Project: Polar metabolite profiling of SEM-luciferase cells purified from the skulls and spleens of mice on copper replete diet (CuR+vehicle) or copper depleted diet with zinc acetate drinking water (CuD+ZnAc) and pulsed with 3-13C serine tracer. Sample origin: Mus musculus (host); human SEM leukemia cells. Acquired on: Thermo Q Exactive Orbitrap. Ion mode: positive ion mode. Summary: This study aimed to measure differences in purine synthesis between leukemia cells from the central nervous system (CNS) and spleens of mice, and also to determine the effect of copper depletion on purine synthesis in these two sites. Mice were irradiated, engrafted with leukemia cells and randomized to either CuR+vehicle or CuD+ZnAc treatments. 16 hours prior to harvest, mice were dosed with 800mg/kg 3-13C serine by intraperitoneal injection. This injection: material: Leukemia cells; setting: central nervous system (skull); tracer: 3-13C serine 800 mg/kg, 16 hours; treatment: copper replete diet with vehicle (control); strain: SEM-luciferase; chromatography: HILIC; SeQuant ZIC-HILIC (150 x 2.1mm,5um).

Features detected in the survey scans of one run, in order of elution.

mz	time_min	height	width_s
174.024	9.05	3.1e5	15
526.398	9.05	3.0e5	49
570.424	9.05	2.6e5	36
367.972	9.05	2.4e5	14
389.052	9.05	1.5e5	15
429.363	9.05	1.4e5	6
114.110	9.05	1.4e5	11
861.041	9.07	5.8e5	10
310.101	9.07	4.1e5	33
283.165	9.07	2.2e5	24
552.991	9.07	2.0e5	7
257.071	9.07	1.9e5	31
390.968	9.09	8.4e5	10
392.965	9.09	6.8e5	14
272.993	9.09	4.3e5	17
860.047	9.09	3.3e5	10
708.454	9.09	2.5e5	22
810.569	9.09	2.1e5	47
155.010	9.09	1.5e5	10
71.938	9.09	1.3e5	8
710.979	9.09	1.3e5	5
526.992	9.11	8.4e5	8
336.126	9.11	7.3e5	14
394.961	9.11	4.3e5	10
530.987	9.11	3.6e5	10
378.050	9.11	3.5e5	16
398.060	9.11	3.4e5	11
345.018	9.11	2.7e5	7
193.008	9.11	2.3e5	11
216.982	9.11	2.2e5	15
413.371	9.11	1.9e5	143
294.105	9.11	1.6e5	17
353.308	9.11	1.5e5	46
378.971	9.13	7.7e5	13
448.022	9.13	6.8e5	15
321.079	9.13	4.5e5	21
380.970	9.13	4.3e5	13
164.055	9.13	3.1e5	9
312.103	9.13	2.6e5	176
214.069	9.13	2.5e5	26
681.450	9.13	2.3e5	59
162.112	9.13	2.3e5	61
329.048	9.13	2.1e5	24
548.972	9.13	1.9e5	9
254.102	9.13	1.7e5	5
429.264	9.13	1.7e5	9
101.115	9.13	1.1e5	8
321.040	9.15	4.5e5	15
320.047	9.15	2.2e5	24
407.060	9.15	2.0e5	16
752.483	9.15	1.7e5	64
124.039	9.15	1.5e5	28
186.148	9.15	1.5e5	28
301.041	9.15	1.5e5	10
274.989	9.15	1.5e5	10
328.111	9.15	1.4e5	7
290.018	9.16	2.4e5	13
164.073	9.16	2.1e5	13
123.040	9.16	1.6e5	6
380.318	9.16	1.3e5	8
160.180	9.16	1.3e5	23
198.036	9.18	9.3e5	23
271.096	9.18	2.1e5	11
379.088	9.18	1.7e5	8
300.081	9.18	1.3e5	17
216.045	9.20	4.4e5	20
97.028	9.20	3.1e5	8
238.087	9.20	2.4e5	15
263.047	9.20	2.3e5	24
273.991	9.20	2.3e5	14
411.355	9.20	2.2e5	66
442.338	9.20	2.0e5	69
614.450	9.20	1.9e5	23
118.065	9.20	1.8e5	13
209.152	9.20	1.8e5	24
309.117	9.20	1.7e5	14
208.168	9.20	1.7e5	20
443.279	9.20	1.5e5	11
112.075	9.20	1.5e5	10
453.029	9.20	1.5e5	8
256.169	9.20	1.5e5	10
200.183	9.20	1.4e5	24
207.016	9.20	1.4e5	14
722.476	9.22	6.6e5	169
131.162	9.22	5.5e5	167
412.367	9.22	5.4e5	202
371.978	9.22	3.6e5	14
522.103	9.22	3.1e5	11
518.223	9.22	3.0e5	150
335.044	9.22	2.7e5	20
272.010	9.22	2.2e5	20
249.102	9.22	1.9e5	14
151.096	9.22	1.7e5	10
172.071	9.22	1.7e5	17
370.149	9.22	1.6e5	20
166.026	9.22	1.4e5	8
105.113	9.22	1.2e5	6
270.093	9.24	8.1e5	15
511.064	9.24	4.9e5	7
435.194	9.24	2.5e5	72
144.157	9.24	2.3e5	22
428.114	9.24	2.2e5	20
330.032	9.24	2.2e5	11
309.029	9.24	2.0e5	10
346.004	9.24	2.0e5	15
621.406	9.24	1.9e5	11
222.109	9.24	1.7e5	13
351.135	9.24	1.7e5	15
303.070	9.24	1.7e5	21
184.055	9.24	1.6e5	7
370.980	9.24	1.3e5	8
293.104	9.26	3.3e5	21
342.053	9.26	1.8e5	15
148.066	9.26	1.5e5	5
156.080	9.26	1.3e5	16
292.104	9.26	1.3e5	6
161.063	9.28	2.1e5	8
133.060	9.28	1.5e5	16
187.071	9.28	1.4e5	9
350.996	9.30	7.2e5	13
97.028	9.30	5.4e5	13
178.070	9.30	2.9e5	33
264.040	9.30	2.0e5	17
280.153	9.30	1.8e5	31
146.044	9.30	1.8e5	31
158.044	9.32	3.2e5	31
302.075	9.32	2.9e5	15
184.141	9.32	2.5e5	25
168.157	9.32	2.3e5	154
509.010	9.32	1.6e5	10
156.028	9.32	1.5e5	20
347.009	9.34	8.8e5	15
752.041	9.34	4.5e5	8
641.999	9.34	3.6e5	15
465.964	9.34	3.5e5	13
766.067	9.34	2.5e5	9
232.124	9.34	2.2e5	10
138.068	9.34	1.6e5	14
649.431	9.36	8.5e5	44
410.352	9.36	5.9e5	231
337.026	9.36	4.7e5	15
296.053	9.36	4.6e5	11
244.052	9.36	4.4e5	13
363.037	9.36	4.1e5	21
491.003	9.36	3.7e5	18
663.419	9.36	3.6e5	117
844.407	9.36	3.5e5	25
320.095	9.36	3.5e5	15
192.032	9.36	3.4e5	9
213.014	9.36	3.3e5	15
184.007	9.36	2.9e5	18
263.068	9.36	2.7e5	44
205.080	9.36	2.3e5	17
71.939	9.36	2.1e5	62
411.141	9.36	2.0e5	13
405.990	9.36	1.9e5	9
190.107	9.36	1.9e5	116
877.017	9.36	1.7e5	7
260.045	9.38	6.0e5	13
611.068	9.38	5.4e5	14
247.087	9.38	4.6e5	23
256.088	9.38	4.0e5	24
174.997	9.38	3.5e5	21
297.123	9.38	2.0e5	59
140.034	9.38	1.9e5	82
370.033	9.38	1.7e5	9
144.987	9.38	1.6e5	18
403.096	9.38	1.5e5	11
160.096	9.38	1.4e5	8
410.051	9.39	1.6e5	20
156.065	9.39	1.5e5	10
269.203	9.39	1.4e5	13
214.142	9.39	1.2e5	9
446.069	9.41	4.0e5	16
289.045	9.41	2.5e5	36
471.971	9.41	2.4e5	10
319.063	9.41	2.2e5	16
174.075	9.41	1.4e5	13
114.110	9.41	1.3e5	9
168.065	9.43	5.4e5	15
428.059	9.43	5.4e5	15
428.359	9.43	4.4e5	212
174.039	9.43	4.2e5	20
307.054	9.43	3.4e5	22
380.149	9.43	2.9e5	101
262.096	9.43	2.9e5	36
129.018	9.43	2.6e5	28
646.010	9.43	2.6e5	11
233.022	9.43	2.1e5	11
791.123	9.43	1.9e5	8
340.012	9.43	1.7e5	18
306.070	9.43	1.6e5	9
244.148	9.43	1.2e5	8
422.013	9.45	8.3e5	14
278.078	9.45	5.0e5	21
255.058	9.45	4.0e5	9
126.054	9.45	3.3e5	18
187.079	9.45	3.0e5	11
787.572	9.45	2.8e5	57
296.086	9.45	2.8e5	15
156.987	9.45	2.6e5	22
236.994	9.45	2.5e5	29
275.079	9.45	2.3e5	25
324.078	9.45	2.3e5	23
185.091	9.45	2.2e5	90
276.110	9.45	1.9e5	21
365.087	9.45	1.9e5	9
129.065	9.45	1.8e5	33
426.966	9.45	1.8e5	9
151.096	9.45	1.7e5	8
294.105	9.45	1.5e5	13
280.093	9.45	1.4e5	9
236.072	9.45	1.3e5	6
812.583	9.45	1.3e5	11
324.045	9.47	7.6e5	11
112.039	9.47	6.8e5	52
255.003	9.47	4.3e5	21
424.066	9.47	4.2e5	18
239.027	9.47	3.6e5	10
325.063	9.47	3.4e5	21
652.018	9.47	3.0e5	11
322.063	9.47	2.5e5	24
254.102	9.47	2.0e5	57
209.152	9.47	2.0e5	179
381.024	9.47	1.9e5	9
300.072	9.47	1.8e5	10
443.279	9.47	1.7e5	15
304.055	9.47	1.6e5	10
337.074	9.47	1.6e5	11
266.079	9.47	1.5e5	24
340.071	9.47	1.5e5	7
71.938	9.47	1.5e5	98
245.188	9.47	1.5e5	11
323.095	9.47	1.3e5	10
131.033	9.49	4.0e5	22
232.077	9.49	3.2e5	47
277.093	9.49	2.4e5	8
86.096	9.49	2.0e5	10
202.107	9.49	1.5e5	13
665.431	9.49	1.5e5	24
267.076	9.49	1.4e5	20
771.058	9.51	4.0e5	9
226.068	9.51	1.4e5	15
965.076	9.53	1.8e5	13
164.066	9.53	1.1e5	10
103.131	9.55	6.7e5	126
245.036	9.55	6.6e5	11
184.066	9.55	5.7e5	17
545.994	9.55	3.1e5	8
591.004	9.55	2.6e5	9
776.052	9.55	1.8e5	10
157.079	9.55	1.7e5	16
203.061	9.55	1.4e5	15
284.070	9.55	1.4e5	9
200.091	9.55	1.3e5	6
91.713	9.55	9.9e4	13
484.077	9.57	4.5e5	21
377.998	9.57	2.4e5	9
466.033	9.57	2.3e5	13
331.040	9.57	2.0e5	16
150.112	9.57	1.8e5	112
756.142	9.57	1.7e5	10
424.341	9.57	1.6e5	14
165.113	9.57	1.4e5	15
206.064	9.57	1.2e5	11
429.264	9.57	9.7e4	13
710.041	9.59	7.0e5	11
890.099	9.59	6.8e5	8
185.989	9.59	6.4e5	38
281.130	9.59	2.7e5	160
142.018	9.59	2.7e5	15
532.087	9.59	2.5e5	14
259.121	9.59	2.3e5	13
851.064	9.59	2.2e5	7
386.042	9.59	2.1e5	10
401.129	9.59	2.0e5	21
317.071	9.59	1.7e5	11
124.039	9.59	1.6e5	6
380.318	9.59	1.4e5	15
194.084	9.59	1.3e5	13
154.086	9.59	1.2e5	26
432.255	9.59	1.1e5	11
142.020	9.60	7.7e5	9
220.000	9.60	5.0e5	20
270.140	9.60	3.8e5	20
757.057	9.60	3.4e5	16
697.068	9.60	3.3e5	11
146.164	9.60	2.7e5	11
233.062	9.60	2.0e5	17
283.165	9.60	1.9e5	25
245.228	9.60	1.7e5	8
118.079	9.60	1.7e5	29
509.068	9.60	1.6e5	23
512.382	9.60	1.5e5	7
358.351	9.60	1.3e5	88
209.043	9.60	1.3e5	13
188.127	9.60	1.2e5	7
179.981	9.62	6.0e5	21
347.151	9.62	3.5e5	10
728.052	9.62	3.4e5	10
789.588	9.62	3.4e5	65
161.992	9.62	3.1e5	22
249.039	9.62	2.6e5	15
386.991	9.62	2.2e5	14
110.071	9.62	1.8e5	22
158.080	9.62	1.6e5	106
290.231	9.62	1.2e5	6
325.078	9.64	8.7e5	15
772.080	9.64	8.4e5	10
587.031	9.64	6.1e5	10
847.092	9.64	4.3e5	11
653.041	9.64	3.3e5	13
913.103	9.64	2.6e5	8
717.061	9.64	1.7e5	7
912.136	9.64	1.7e5	11
467.999	9.64	1.5e5	10
315.056	9.64	1.5e5	9
407.085	9.64	1.5e5	10
328.096	9.64	1.5e5	68
512.022	9.66	7.7e5	13
131.117	9.66	6.6e5	59
465.992	9.66	3.1e5	13
776.580	9.66	1.7e5	6
320.987	9.66	1.7e5	9
577.380	9.66	1.3e5	116
102.091	9.66	1.3e5	14
123.080	9.66	1.0e5	32
838.091	9.66	1.0e5	6
70.065	9.66	9.8e4	12
342.996	9.68	4.6e5	16
372.021	9.68	3.6e5	14
284.033	9.68	2.2e5	14
240.239	9.68	1.1e5	8
114.091	9.70	6.4e5	105
326.995	9.70	5.4e5	23
143.023	9.70	5.3e5	15
458.281	9.70	2.9e5	155
132.101	9.70	2.1e5	117
248.071	9.70	1.8e5	36
533.354	9.70	1.7e5	16
96.044	9.70	1.7e5	32
204.048	9.70	1.5e5	13
363.037	9.70	1.4e5	47
114.110	9.70	1.3e5	145
295.142	9.70	9.5e4	8
159.157	9.72	3.2e5	164
141.981	9.72	1.9e5	18
170.081	9.72	1.3e5	10
420.296	9.72	1.2e5	18
184.005	9.72	1.1e5	7
473.235	9.72	1.1e5	12
804.048	9.74	1.8e5	8
614.450	9.74	1.3e5	47
294.106	9.76	1.3e5	96
709.483	9.76	1.1e5	10
380.318	9.76	1.1e5	21
206.064	9.78	1.3e5	44
142.049	9.78	1.2e5	17
203.061	9.78	1.2e5	9
198.112	9.78	1.0e5	15
142.021	9.80	4.4e5	3
104.103	9.80	2.8e5	30
663.026	9.80	2.1e5	7
231.007	9.80	1.7e5	12
162.008	9.80	1.2e5	38
353.308	9.80	1.2e5	156
335.083	9.80	1.2e5	15
106.111	9.80	1.1e5	20
221.074	9.82	3.7e5	14
422.956	9.82	3.3e5	13
545.953	9.82	1.7e5	14
213.158	9.82	1.1e5	15
109.101	9.82	1.1e5	12
261.053	9.82	9.2e4	13
146.081	9.84	3.7e5	53
491.978	9.84	1.9e5	13
129.065	9.84	1.5e5	21
200.127	9.84	1.3e5	54
597.966	9.84	1.3e5	31
156.080	9.84	1.3e5	115
324.078	9.84	1.2e5	34
201.963	9.84	1.2e5	14
228.118	9.84	1.1e5	43
736.510	9.84	1.0e5	10
224.089	9.84	9.7e4	25
276.062	9.84	8.8e4	8
358.081	9.85	3.2e5	30
283.957	9.85	2.7e5	25
502.915	9.85	2.2e5	12
332.047	9.85	1.7e5	38
260.069	9.85	1.4e5	61
256.221	9.85	1.3e5	7
533.354	9.85	1.1e5	160
284.070	9.87	1.4e5	14
245.060	9.87	1.1e5	18
299.150	9.87	1.0e5	15
322.063	9.87	9.7e4	13
183.039	9.87	8.8e4	13
465.049	9.89	6.3e5	13
379.917	9.89	3.0e5	13
